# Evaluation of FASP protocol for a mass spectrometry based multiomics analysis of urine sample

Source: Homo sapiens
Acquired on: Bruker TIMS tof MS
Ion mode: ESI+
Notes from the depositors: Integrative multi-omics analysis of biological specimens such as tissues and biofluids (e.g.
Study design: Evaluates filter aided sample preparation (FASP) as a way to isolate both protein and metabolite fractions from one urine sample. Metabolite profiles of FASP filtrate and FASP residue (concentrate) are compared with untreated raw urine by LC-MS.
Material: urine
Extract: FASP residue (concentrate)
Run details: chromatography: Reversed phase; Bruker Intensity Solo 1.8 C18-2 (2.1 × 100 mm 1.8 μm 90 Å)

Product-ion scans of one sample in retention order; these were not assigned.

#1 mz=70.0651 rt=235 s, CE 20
<mz>43.0571</mz>
<i>1.00</i>

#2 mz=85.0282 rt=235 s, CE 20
<mz>57.8803 64.2602</mz>
<i>1.00 1.00</i>

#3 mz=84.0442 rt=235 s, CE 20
<mz>44.9986 56.0498 61.5971 71.9592 72.9682</mz>
<i>0.15 0.81 0.15 1.00 0.15</i>

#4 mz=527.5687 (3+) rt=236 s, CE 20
<mz>55.0552 119.0478 131.0462 144.0665 145.0491 145.0591 168.9966 184.1194 186.0763 227.1328 236.1056 258.1035 296.1187 304.0574 311.1724 364.0614 436.0613 436.1367 464.7231 628.3045 628.7996 630.3629</mz>
<i>0.83 0.63 0.59 0.62 0.56 0.56 0.87 0.66 0.79 0.69 0.59 0.70 0.93 0.79 0.65 0.82 0.51 0.63 0.80 0.54 1.00 0.52</i>

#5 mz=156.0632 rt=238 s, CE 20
<mz>43.0300 45.0441 56.0358 57.0450 68.0359 110.0361 131.1096</mz>
<i>0.59 0.55 0.40 0.47 1.00 0.20 0.08</i>

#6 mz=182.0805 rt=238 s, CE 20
<mz>41.0382 42.0337 47.6274 57.0445 64.1720 123.0455 165.0381</mz>
<i>1.00 0.74 0.12 0.26 0.12 0.57 0.75</i>

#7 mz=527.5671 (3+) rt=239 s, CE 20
<mz>97.0295 109.0266 137.0588 138.0527 139.0869 157.1050 167.0549 180.1153 208.0728 212.1303 263.1502 282.0787 467.7435 478.7431 547.7687 628.7831 628.8016 629.2927 629.8069 709.8240 710.3211 932.4794</mz>
<i>0.71 0.71 0.78 0.59 0.63 0.51 0.72 0.58 0.69 0.51 0.51 0.53 0.60 0.73 0.56 0.60 0.87 0.59 0.69 0.62 1.00 0.71</i>

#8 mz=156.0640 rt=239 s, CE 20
<mz>43.0290 43.0385 45.0439 51.0293 53.0144 55.0281 56.0508 57.0331 57.0447 68.0349</mz>
<i>0.43 0.34 0.44 0.57 0.91 0.56 0.47 0.61 1.00 0.33</i>

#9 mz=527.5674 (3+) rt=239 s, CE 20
<mz>43.0185 45.0335 81.0326 113.0371 145.0506 157.1068 165.0543 182.0821 248.0862 263.0406 301.2006 335.1906 336.1868 431.2143 466.7447 467.2415 473.8852 504.2823 538.7748 544.2717 571.2780 709.8165</mz>
<i>0.62 0.73 0.72 0.59 0.83 0.82 0.56 0.67 0.63 0.49 0.50 0.67 0.71 0.51 0.74 0.91 0.64 0.54 1.00 0.56 0.60 0.56</i>

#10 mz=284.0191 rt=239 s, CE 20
<mz>41.0389 43.0282 43.0341 44.0513 45.0345 46.0375 57.0703 72.0809 83.0597 97.0284 105.0554 110.0694 113.0728 121.9925 123.0558 136.0580 170.0654 187.0333 208.1068 242.9750 248.2067 273.0117</mz>
<i>0.37 0.35 0.47 0.46 1.00 0.45 0.61 0.58 0.38 0.28 0.53 0.77 0.35 0.39 0.62 0.35 0.27 0.31 0.53 0.53 0.31 0.33</i>

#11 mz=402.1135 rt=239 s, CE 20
<mz>80.0717 111.0535 134.9709 136.0723 140.0035 141.1035 157.0659 163.0551 163.1068 175.1157 208.1336 216.0328 283.0212 318.0302 320.0822 325.1556</mz>
<i>0.17 0.19 0.17 1.00 0.90 0.81 0.77 0.65 0.83 0.73 0.58 0.83 0.58 0.94 0.62 0.48</i>

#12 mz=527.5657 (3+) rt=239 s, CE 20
<mz>61.0273 73.0285 85.0258 116.0690 119.0490 130.0482 162.0256 192.0644 208.0934 210.1224 284.1814 289.0288 466.7412 488.2539 506.7496 521.2517 547.7700 549.2738 560.2731 577.5087 628.7919 932.4810</mz>
<i>0.46 0.38 0.76 0.41 0.40 0.42 0.34 0.33 0.34 0.39 0.37 0.37 0.64 0.33 0.50 0.33 1.00 0.35 0.43 0.52 0.65 0.64</i>

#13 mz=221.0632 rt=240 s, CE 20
<mz>41.0398 45.0335 53.0382 53.4773 59.0485 85.4974 101.9472 103.0576 104.0492 130.0638 132.0435 136.9524 157.8787 158.0594 161.0328 175.0910 177.0212 181.8555</mz>
<i>0.35 1.00 0.69 0.08 0.32 0.11 0.08 0.36 0.33 0.49 0.75 0.50 0.08 0.40 0.31 0.33 0.32 0.08</i>

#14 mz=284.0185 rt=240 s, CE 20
<mz>43.0544 45.0337 46.0289 46.9949 54.0348 55.0546 57.0709 85.4313 87.0454 122.0695 123.0439 138.0668 152.0581 153.0596 169.0621 187.0356 196.9635 198.0945 221.1418 222.9361 243.9804 267.1455</mz>
<i>0.48 1.00 0.44 0.18 0.32 0.62 0.25 0.24 0.31 0.17 0.17 0.17 0.18 0.37 0.21 0.18 0.21 0.23 0.20 0.16 0.17 0.24</i>

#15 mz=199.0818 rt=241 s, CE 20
<mz>42.0327 43.0300 56.0368 58.0521 68.0358 84.0566 84.0688 110.0690 156.0624 157.0679 171.0848 172.0904</mz>
<i>0.05 0.34 0.24 0.38 0.21 0.22 0.07 0.13 1.00 0.18 0.13 0.16</i>

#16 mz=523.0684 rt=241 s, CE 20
<mz>115.8673 119.0491 123.0445 126.0180 136.0758 137.0810 147.0389 154.9791 165.0563 166.0589 182.0812 183.0841 189.0817 216.0313 216.6124 262.0381 263.0387 264.0310 273.1541 323.9915 432.0798 504.1555</mz>
<i>0.14 0.10 0.25 0.08 1.00 0.17 0.18 0.15 0.10 0.12 0.93 0.22 0.10 0.52 0.08 0.74 0.30 0.12 0.16 0.12 0.10 0.19</i>

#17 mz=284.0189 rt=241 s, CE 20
<mz>43.0290 45.0333 55.0190 55.0537 59.0474 61.0407 70.0641 72.0795 72.0864 81.0706 83.0612 84.0814 110.0709 122.0724 123.1152 131.0607 138.0654 169.0768 181.0937 192.1865 202.0388 206.0669</mz>
<i>0.37 1.00 0.32 0.48 0.28 0.35 0.29 0.23 0.20 0.27 0.26 0.18 0.24 0.22 0.27 0.22 0.17 0.24 0.28 0.19 0.17 0.19</i>

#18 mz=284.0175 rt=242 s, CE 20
<mz>42.0327 45.0337 46.0657 68.0502 70.0639 73.0302 88.0384 95.0584 110.0712 111.0412 113.0711 122.0955 141.0665 149.0108 156.0753 158.0569 162.0651 162.9864 187.0363 204.0615 209.1394 266.0167</mz>
<i>0.36 1.00 0.36 0.36 0.58 0.32 0.42 0.44 0.39 0.45 0.45 0.32 0.52 0.35 0.30 0.45 0.44 0.43 0.46 0.39 0.37 0.40</i>

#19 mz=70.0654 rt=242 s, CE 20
<mz>68.0478</mz>
<i>1.00</i>

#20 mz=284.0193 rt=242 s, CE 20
<mz>42.0410 43.0178 43.0539 45.0335 55.0533 71.0850 86.1092 110.0337 110.0711 113.0707 118.0655 122.0694 124.0815 139.0164 147.0664 153.0595 156.0750 158.0601 221.1405 238.1310 240.2313 284.0219</mz>
<i>0.24 0.20 0.16 1.00 0.25 0.33 0.14 0.39 0.40 0.29 0.18 0.19 0.15 0.25 0.16 0.19 0.36 0.15 0.14 0.27 0.13 0.13</i>

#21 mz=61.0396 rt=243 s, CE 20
<mz>41.5804</mz>
<i>1.00</i>

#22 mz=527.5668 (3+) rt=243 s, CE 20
<mz>45.0388 53.0401 61.0282 69.0337 82.0639 85.0274 91.0377 100.0755 139.0567 145.0499 181.0965 227.0979 245.1890 347.8401 466.7474 467.2428 539.7648 548.2686 574.3967 628.7957 652.7912 869.6569</mz>
<i>0.44 0.51 0.96 0.79 0.53 0.84 0.45 0.67 0.51 0.62 0.56 0.52 0.56 0.63 0.67 0.72 0.46 1.00 0.47 0.90 0.45 0.54</i>

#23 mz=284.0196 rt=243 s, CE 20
<mz>41.0381 42.0337 44.0493 45.0335 55.0530 55.9338 57.0699 61.0124 70.0286 70.0655 72.0811 89.0596 110.0709 112.9760 122.0714 135.0293 139.9893 141.0654 152.0551 156.0573 156.0753 187.0338</mz>
<i>0.54 0.58 0.58 0.93 0.45 0.48 0.61 0.61 0.63 0.59 0.36 0.55 1.00 0.39 0.63 0.45 0.30 0.36 0.56 0.46 0.29 0.53</i>

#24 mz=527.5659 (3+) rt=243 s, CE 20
<mz>43.0179 45.0343 55.0250 61.0276 69.0326 85.0268 97.0269 127.0388 145.0982 331.1601 409.2146 466.7431 467.2425 467.7398 487.2573 529.2734 628.7877 629.2983 686.3257 709.8270 710.3267 710.8228</mz>
<i>0.29 0.43 0.18 0.20 0.27 0.48 0.22 0.45 0.31 0.18 0.33 1.00 0.33 0.19 0.19 0.18 0.28 0.50 0.18 0.22 0.42 0.28</i>

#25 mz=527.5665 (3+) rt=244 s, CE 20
<mz>43.0172 45.0339 61.0282 69.0340 70.0656 85.0280 89.0585 136.0758 143.4526 167.0820 212.0548 365.5095 466.7409 467.7442 506.2432 547.7669 548.2665 549.9338 628.7916 709.8180 710.3281 932.4752</mz>
<i>0.33 0.41 0.78 0.74 0.37 0.69 0.29 0.28 0.32 0.35 0.26 0.30 1.00 0.34 0.29 0.76 0.68 0.30 0.44 0.26 0.27 0.27</i>

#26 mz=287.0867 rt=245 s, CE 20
<mz>43.0174 43.0406 44.0514 70.0642 112.0223 112.8841 121.0776 122.0827 123.0770 123.8531 124.0514 135.0529 140.0054 144.0642 152.9682 224.9468 240.0270 240.0927 271.1319</mz>
<i>0.81 0.71 0.56 0.58 0.56 0.52 0.56 0.51 0.37 0.14 0.69 1.00 0.27 0.60 0.78 0.62 0.56 0.49 0.32</i>

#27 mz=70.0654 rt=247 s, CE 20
<mz>44.0486 55.9336</mz>
<i>1.00 0.47</i>

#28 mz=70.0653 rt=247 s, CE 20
<mz>41.0388 43.0560 55.0286 70.0655</mz>
<i>0.58 1.00 0.62 0.80</i>

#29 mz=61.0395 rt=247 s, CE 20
<mz>61.0073</mz>
<i>1.00</i>

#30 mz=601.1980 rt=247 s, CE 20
<mz>70.0642 102.0537 123.0421 134.0434 158.0465 165.0540 168.1030 182.0804 191.0857 198.1283 209.0509 209.0828 227.0645 243.1753 246.0826 263.0851 287.0869 288.0900 343.1165 373.0742 384.1030 420.1265</mz>
<i>0.16 0.17 0.15 0.80 0.18 0.33 0.14 0.48 0.22 0.18 0.23 0.25 0.21 0.17 0.24 0.45 1.00 0.20 0.21 0.17 0.13 0.33</i>

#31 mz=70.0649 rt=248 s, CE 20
<mz>41.0381</mz>
<i>1.00</i>

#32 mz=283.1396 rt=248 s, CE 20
<mz>42.0329 43.0170 43.0529 44.0491 45.0330 55.0539 56.0501 57.0322 57.0709 70.0647 71.0607 73.0282 110.0707 113.0721 123.0731 138.0649 152.0570 156.0577 157.0795 191.0747 204.0630 216.0325</mz>
<i>0.35 0.24 0.20 0.16 1.00 0.24 0.16 0.15 0.17 0.24 0.15 0.25 0.31 0.18 0.20 0.13 0.84 0.17 0.14 0.14 0.22 0.15</i>

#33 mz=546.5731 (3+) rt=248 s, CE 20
<mz>55.0178 116.0692 141.0681 153.0639 157.0721 158.1037 163.0594 168.0664 186.0737 189.0857 197.1033 227.1023 231.1565 268.0808 271.0901 284.0187 407.2158 427.2057 496.7549 518.5454 576.7982 658.3163</mz>
<i>0.69 0.53 0.59 0.66 0.69 0.60 0.52 0.89 0.58 0.60 0.71 0.63 0.53 0.74 0.71 1.00 0.96 0.58 0.86 0.66 0.62 0.66</i>

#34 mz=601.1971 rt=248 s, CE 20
<mz>88.0381 107.0476 123.0470 129.1066 137.0767 158.0444 164.0323 167.0307 221.0606 245.0748 261.0027 263.0869 287.0857 288.0894 289.1577 305.9973 321.1010 350.1009 371.0222 384.1057 420.1173 421.1259</mz>
<i>0.27 0.24 0.34 0.24 0.23 0.26 0.25 0.24 0.24 1.00 0.19 0.26 0.56 0.22 0.17 0.21 0.20 0.31 0.17 0.21 0.56 0.25</i>

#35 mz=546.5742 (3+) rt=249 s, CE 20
<mz>43.0178 53.0378 146.0540 154.0858 185.0677 189.0597 203.1034 229.0801 233.0580 247.0857 297.0734 398.1262 405.7081 457.8311 487.0222 496.2462 540.2507 587.9496 599.7736 657.7963 657.8610 678.8071</mz>
<i>0.83 0.75 0.60 0.89 0.87 0.79 0.68 0.75 0.62 0.83 0.66 0.68 0.81 0.75 0.79 1.00 0.83 0.85 0.89 0.98 0.68 0.79</i>

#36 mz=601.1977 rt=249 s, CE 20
<mz>89.0597 102.0538 116.0706 130.0488 134.0440 136.0757 148.0626 177.0699 199.0694 220.1080 227.0652 245.0762 259.0913 263.0879 287.0865 309.1265 350.1354 356.1125 420.1242 421.1245 429.9939 471.1695</mz>
<i>0.25 0.50 0.24 0.41 0.46 0.24 0.27 0.29 0.31 0.21 0.35 0.78 0.23 0.39 1.00 0.26 0.25 0.28 0.37 0.23 0.25 0.38</i>

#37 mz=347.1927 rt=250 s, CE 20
<mz>44.0487 55.0169 55.9336 57.0331 60.0443 84.0462 86.0967 111.0896 111.9593 127.0864 147.0909 166.0677 170.0833 171.0732 172.0407 182.0718 187.1075 209.0550 217.0853 222.0741 266.1082 297.0820</mz>
<i>1.00 0.46 0.46 0.47 0.69 0.48 0.60 0.51 0.45 0.43 0.61 0.51 0.61 0.47 0.53 0.58 0.55 0.52 0.43 0.46 0.75 0.69</i>

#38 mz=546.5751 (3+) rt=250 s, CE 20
<mz>57.0343 61.0271 70.0653 116.0692 189.0858 237.0896 269.0681 289.1364 327.1882 353.0974 450.0577 474.8785 495.7525 510.9046 522.4904 522.7419 562.7501 567.2771 595.6900 602.2935 604.2894 989.5050</mz>
<i>0.75 0.72 0.92 0.67 0.77 0.80 0.72 0.88 0.85 0.93 0.62 1.00 0.78 0.97 0.88 0.97 0.98 0.88 0.77 0.83 0.73 0.70</i>

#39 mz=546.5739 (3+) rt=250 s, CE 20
<mz>53.0381 70.0641 70.3076 127.0382 166.5295 171.0260 182.0818 204.0638 262.0403 274.9496 284.0187 319.9673 453.6197 460.7065 465.0997 470.2448 495.2556 576.7848 604.0263 657.8079 720.8122 738.3330</mz>
<i>0.76 0.85 0.51 0.68 0.75 0.47 0.51 0.76 0.46 0.47 0.93 0.50 1.00 0.76 0.66 0.85 0.49 0.68 0.87 0.66 0.63 0.94</i>

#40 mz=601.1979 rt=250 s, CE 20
<mz>56.0488 84.0800 102.0541 121.6930 130.0506 134.0428 136.0739 158.0603 164.0304 180.0579 199.0670 217.1154 223.0688 227.0693 245.0772 246.0773 263.0850 271.0096 287.0867 324.0765 420.1251 538.2167</mz>
<i>0.50 0.37 1.00 0.41 0.58 0.32 0.41 0.46 0.50 0.33 0.46 0.31 0.71 0.28 0.56 0.63 0.69 0.32 0.94 0.33 0.86 0.37</i>

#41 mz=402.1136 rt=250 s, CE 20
<mz>70.0337 93.0597 107.0497 124.0369 128.0715 139.0511 144.0651 148.0400 175.0880 182.0826 221.0633 228.0884 229.1562 239.9826 262.0400 264.1327 267.1115 311.2920 327.1627 338.2827</mz>
<i>0.82 0.15 0.62 0.22 0.62 0.63 1.00 0.67 0.75 0.88 0.40 0.60 0.72 0.72 0.78 0.55 0.57 0.60 1.00 0.15</i>

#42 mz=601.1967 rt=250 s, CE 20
<mz>84.0445 139.0477 158.0447 158.0602 171.0872 182.0804 200.0514 224.1022 227.0666 242.0881 245.0764 263.0869 287.0847 287.1344 288.0880 402.1115 420.1275 421.1224 465.7104 475.5261 475.8662 560.1841</mz>
<i>0.25 0.14 0.27 0.16 0.13 0.19 0.19 0.12 0.29 0.18 0.19 0.20 1.00 0.11 0.36 0.22 0.33 0.14 0.19 0.23 0.17 0.11</i>

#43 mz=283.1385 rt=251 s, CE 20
<mz>41.0388 42.0328 43.0299 45.0339 46.0273 57.0701 68.0488 72.0635 76.0342 83.0854 89.0597 110.0368 110.0710 110.0825 121.1022 127.0863 135.0315 152.0560 204.0640 218.5320 243.0923 283.1376</mz>
<i>0.31 0.34 0.26 1.00 0.37 0.29 0.29 0.27 0.31 0.36 0.26 0.21 0.47 0.26 0.27 0.34 0.22 0.39 0.58 0.25 0.26 0.50</i>

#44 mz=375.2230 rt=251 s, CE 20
<mz>40.9603 43.0186 56.0501 84.0823 126.0537 128.8943 135.0680 148.0398 159.0756 175.0848 189.9969 198.1135 235.0130 260.0497 261.2012 268.9711 271.9710 325.0817 333.9659 335.6624 370.0902 375.2188</mz>
<i>0.62 0.71 0.78 1.00 0.68 0.62 0.52 0.54 0.89 0.29 0.40 0.77 0.42 0.49 0.40 0.17 0.43 0.14 0.60 0.62 0.46 0.78</i>

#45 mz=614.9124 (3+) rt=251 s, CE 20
<mz>100.0751 121.0672 126.0734 130.0495 143.0345 171.0870 247.0809 287.0840 306.1216 353.1301 355.0667 411.1517 420.1204 528.2336 547.7751 572.2404 606.2537 617.2364 617.2723 628.7943 709.8282 791.3489</mz>
<i>0.46 0.70 0.40 0.31 0.41 0.63 0.33 0.37 0.31 0.90 0.37 0.57 0.35 0.47 0.47 0.43 0.30 1.00 0.31 0.46 0.32 0.36</i>

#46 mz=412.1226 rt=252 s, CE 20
<mz>72.9297 114.9466 115.9583 126.9565 137.0646 150.0535 150.9686 165.0886 176.0334 190.0881 200.0707 213.0898 217.0361 218.0813 236.0923 237.1227 238.0169 262.0394 263.0381 302.9699 337.0807 412.1233</mz>
<i>0.21 0.33 0.23 0.34 0.24 0.24 0.21 0.23 0.46 0.21 0.27 0.26 0.29 0.21 1.00 0.27 0.39 0.18 0.30 0.29 0.22 0.73</i>

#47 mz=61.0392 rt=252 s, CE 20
<mz>40.1119 50.7678</mz>
<i>1.00 1.00</i>

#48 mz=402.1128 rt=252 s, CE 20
<mz>85.0292 121.0638 125.0322 126.9796 183.0864 185.0961 221.0653 229.1176 229.1559 245.1646 251.0844 254.9594 256.0905 320.0848 350.1321</mz>
<i>0.83 1.00 0.22 0.67 0.56 0.87 0.93 0.69 0.59 0.63 0.70 0.17 0.70 0.67 0.81</i>

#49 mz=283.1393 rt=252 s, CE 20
<mz>43.0239 45.0339 46.0282 51.0224 56.0497 57.0617 66.0335 68.0488 72.0451 72.0832 85.0281 93.0446 110.0333 152.0568 153.0517 156.0569 156.0772 165.0497 171.0874 180.0963 204.0636 221.1372</mz>
<i>0.32 1.00 0.22 0.27 0.28 0.24 0.23 0.27 0.21 0.29 0.21 0.27 0.20 0.80 0.19 0.22 0.35 0.21 0.19 0.25 0.19 0.20</i>

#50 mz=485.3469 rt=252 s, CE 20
<mz>43.0166 57.0710 73.0297 119.0866 125.0233 142.0628 145.0834 145.0988 154.9658 163.0608 175.0845 220.1270 227.1284 230.1065 265.9728 286.0862 315.1804 323.1383 366.1584 385.1600 401.7287 483.2486</mz>
<i>0.97 0.65 0.82 0.59 0.66 0.45 1.00 0.55 0.51 0.80 0.59 0.36 0.45 0.81 0.47 0.46 0.65 0.47 0.43 0.49 0.92 0.69</i>

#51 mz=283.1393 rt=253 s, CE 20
<mz>41.0380 43.0281 44.0492 45.0336 55.0238 55.0544 57.0357 61.0288 67.0506 69.0694 83.0670 110.0696 127.0844 129.1285 130.0485 152.0559 161.0964 162.0202 204.0518 204.0620 221.1396 239.0199</mz>
<i>0.41 0.56 0.41 1.00 0.31 0.60 0.31 0.51 0.37 0.48 0.38 0.99 0.56 0.34 0.41 0.67 0.36 0.31 0.36 0.79 0.36 0.41</i>

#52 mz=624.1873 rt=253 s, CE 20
<mz>136.0321 138.0559 139.0051 168.0420 168.0677 199.0824 204.0848 262.0371 416.9951 479.0492 547.3861 572.9257 596.2679</mz>
<i>0.16 1.00 0.65 0.60 0.47 0.73 0.25 0.76 0.16 0.16 0.16 0.65 0.58</i>

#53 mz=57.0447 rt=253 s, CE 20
<mz>44.1361</mz>
<i>1.00</i>

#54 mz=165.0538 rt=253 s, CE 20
<mz>53.0392 55.0182 91.0542 123.0451</mz>
<i>1.00 0.69 0.69 0.45</i>

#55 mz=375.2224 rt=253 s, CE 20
<mz>55.9344 56.0523 86.0976 129.1013 144.0247 162.0029 175.9794 178.9191 184.0962 191.0202 196.0697 232.0390 241.0796 242.0890 246.1529 260.1948 269.9554 320.8167 351.1129 359.0923 369.1236 375.2249</mz>
<i>0.46 0.45 0.42 0.51 0.42 0.34 0.52 0.27 0.66 0.48 0.51 0.11 0.11 1.00 0.42 0.16 0.38 0.11 0.28 0.64 0.11 0.54</i>

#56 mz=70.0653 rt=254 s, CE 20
<mz>44.0495 53.9390 62.2551 70.0642</mz>
<i>1.00 0.63 0.14 1.00</i>

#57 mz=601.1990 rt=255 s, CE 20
<mz>44.0493 53.0393 84.0451 85.0261 127.0455 130.0515 134.0430 142.0702 145.0488 165.0546 209.0921 223.1079 245.0751 263.0884 287.0893 297.1692 402.1117 420.1259 496.9289 509.1016 528.2335 597.0054</mz>
<i>0.19 0.20 0.21 0.31 0.20 0.19 0.30 0.19 0.25 0.31 0.18 0.18 1.00 0.46 0.36 0.20 0.22 0.31 0.29 0.19 0.23 0.26</i>

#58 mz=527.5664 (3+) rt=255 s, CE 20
<mz>43.0537 45.0335 53.0371 55.0169 56.0592 61.0281 101.0228 116.0693 167.0812 262.0401 434.0652 462.2194 466.7440 467.2424 487.7507 488.2466 504.2897 547.7701 548.2698 628.7953 709.8313 710.3135</mz>
<i>0.29 0.82 0.39 0.37 0.30 0.38 0.44 0.42 0.35 0.55 0.29 0.36 0.44 0.36 0.31 0.39 0.33 1.00 0.32 0.43 0.54 0.32</i>

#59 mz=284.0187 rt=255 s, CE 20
<mz>45.0338 55.0551 57.0712 59.0493 61.0275 61.0397 72.0817 73.0827 79.0177 110.0706 112.0857 125.0238 135.0302 152.0580 156.0601 159.0438 181.1561 187.0340 193.1028 207.0513 225.0844 265.0718</mz>
<i>1.00 0.49 0.32 0.46 0.29 0.34 0.33 0.39 0.34 0.35 0.34 0.40 0.81 0.90 0.69 0.44 0.37 0.37 0.28 0.34 0.28 0.32</i>

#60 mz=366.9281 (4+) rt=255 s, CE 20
<mz>45.0354 55.0576 57.0334 57.0523 70.0673 95.0474 98.0850 130.0853 145.0507 150.0628 172.0176 188.1020 351.6549 372.6896 391.1728 392.1999 429.2093 429.7142 454.9323 521.7690 549.7795 727.3422</mz>
<i>0.41 0.39 0.48 0.37 0.41 0.47 0.35 0.40 0.45 0.49 0.50 0.46 0.49 1.00 0.37 0.45 0.44 0.51 0.39 0.42 0.62 0.48</i>

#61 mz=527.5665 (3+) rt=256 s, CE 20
<mz>45.0333 55.0191 61.0279 69.0336 71.0504 73.0285 85.0337 130.0497 133.1021 142.0499 145.0510 335.6835 466.2494 466.7418 467.2408 547.7731 548.2714 602.2715 629.2921 650.3002 709.8214 1257.5511</mz>
<i>0.61 0.75 0.45 0.36 0.36 0.40 0.36 0.62 0.40 0.35 1.00 0.47 0.38 0.62 0.69 0.74 0.39 0.40 0.60 0.40 0.85 0.37</i>

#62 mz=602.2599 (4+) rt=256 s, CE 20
<mz>45.0331 61.0288 69.0326 91.0359 97.0761 100.0484 102.0567 141.0643 145.0481 158.0456 189.0854 245.0740 263.0876 287.0850 420.1284 421.1333 501.2207 532.2530 586.6137 694.9705 737.8575 1019.6046</mz>
<i>0.14 0.16 0.16 0.17 0.22 0.19 0.37 0.15 0.28 0.32 0.14 0.42 0.27 1.00 0.22 0.17 0.17 0.19 0.18 0.16 0.17 0.21</i>

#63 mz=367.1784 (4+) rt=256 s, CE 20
<mz>45.0338 84.0463 86.0611 91.0525 94.0176 123.0451 129.1010 176.0314 178.0586 182.0821 197.1006 219.9639 248.0225 286.4780 314.6589 344.1769 369.1685 372.6954 396.2217 421.2031 447.2448 578.7997</mz>
<i>1.00 0.45 0.54 0.46 0.49 0.51 0.69 0.53 0.49 0.44 0.53 0.65 0.50 0.50 0.62 0.76 0.48 0.48 0.61 0.57 0.51 0.77</i>
